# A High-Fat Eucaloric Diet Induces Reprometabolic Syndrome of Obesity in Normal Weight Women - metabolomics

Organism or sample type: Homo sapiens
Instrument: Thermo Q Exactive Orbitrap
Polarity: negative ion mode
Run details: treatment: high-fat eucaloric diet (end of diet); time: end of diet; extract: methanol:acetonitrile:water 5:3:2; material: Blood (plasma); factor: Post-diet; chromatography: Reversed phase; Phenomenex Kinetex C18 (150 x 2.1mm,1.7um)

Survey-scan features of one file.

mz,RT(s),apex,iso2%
169.061,105,5.1e4,-
120.019,105,4.9e4,-
237.080,105,4.9e4,-
84.019,105,4.7e4,-
149.035,105,4.7e4,-
275.121,105,4.7e4,-
79.029,105,4.1e4,-
164.071,105,4.1e4,-
145.923,105,4.1e4,-
343.213,105,4.1e4,-
176.046,105,3.9e4,-
155.107,105,3.9e4,-
283.155,105,3.8e4,-
194.057,105,3.5e4,-
167.045,105,3.3e4,-
177.041,105,3.1e4,-
94.003,105,3.1e4,-
196.072,105,2.9e4,-
181.072,105,2.9e4,-
192.077,105,2.8e4,-
160.938,105,2.8e4,-
209.068,105,2.8e4,-
126.904,105,2.7e4,-
126.066,105,2.7e4,-
74.960,105,2.5e4,-
137.071,105,2.5e4,-
123.030,105,2.3e4,-
263.628,105,3.1e5,-
171.047,105,2.9e5,-
228.160,105,2.0e5,-
243.160,105,1.9e5,-
241.145,105,1.9e5,-
154.946,105,1.6e5,-
240.945,105,1.6e5,-
176.983,105,1.4e5,-
119.024,105,1.3e5,-
184.949,105,1.2e5,-
272.884,105,1.1e5,-
235.064,105,8.7e4,-
96.968,105,8.2e4,-
110.023,105,7.9e4,-
163.967,105,6.3e4,-
183.102,105,6.0e4,-
156.954,105,6.0e4,-
509.240,105,5.9e4,-
137.046,105,5.8e4,-
197.118,105,5.1e4,-
152.938,105,4.8e4,-
243.124,105,4.4e4,-
269.140,105,4.3e4,-
94.040,105,3.6e4,-
253.145,105,3.6e4,-
206.944,105,3.5e4,-
195.085,105,3.4e4,-
126.055,105,3.3e4,-
190.062,105,3.3e4,-
153.066,105,3.2e4,-
89.013,105,3.2e4,-
149.054,105,3.1e4,-
117.019,105,3.1e4,-
162.030,105,3.0e4,-
193.926,105,2.9e4,-
169.123,105,2.8e4,-
383.154,106,1.2e5,-
138.030,106,9.8e4,-
239.129,106,6.6e4,-
191.057,106,5.2e4,-
209.118,106,4.6e4,-
112.003,106,3.8e4,-
194.876,106,3.4e4,-
140.034,106,2.9e4,-
154.025,106,2.9e4,-
281.140,106,2.8e4,-
139.014,106,2.8e4,-
188.939,106,2.6e4,-
207.088,106,2.5e4,-
138.019,106,2.3e4,-
112.014,106,2.2e4,-
100.984,106,1.2e5,-
261.153,106,9.9e4,-
280.622,106,9.8e4,-
237.062,106,5.7e4,-
201.113,106,4.9e4,-
132.019,106,3.2e4,-
147.055,106,2.6e4,-
138.909,106,1.7e5,-
100.003,106,1.1e5,-
155.045,106,7.8e4,-
253.057,106,5.8e4,-
67.029,106,5.0e4,-
168.077,106,3.5e4,-
84.021,106,3.4e4,-
259.155,106,3.3e4,-
147.030,106,3.0e4,-
255.631,107,3.3e5,-
298.943,107,2.4e5,-
155.143,107,1.1e5,-
263.129,107,9.5e4,-
275.169,107,9.1e4,-
299.063,107,8.0e4,-
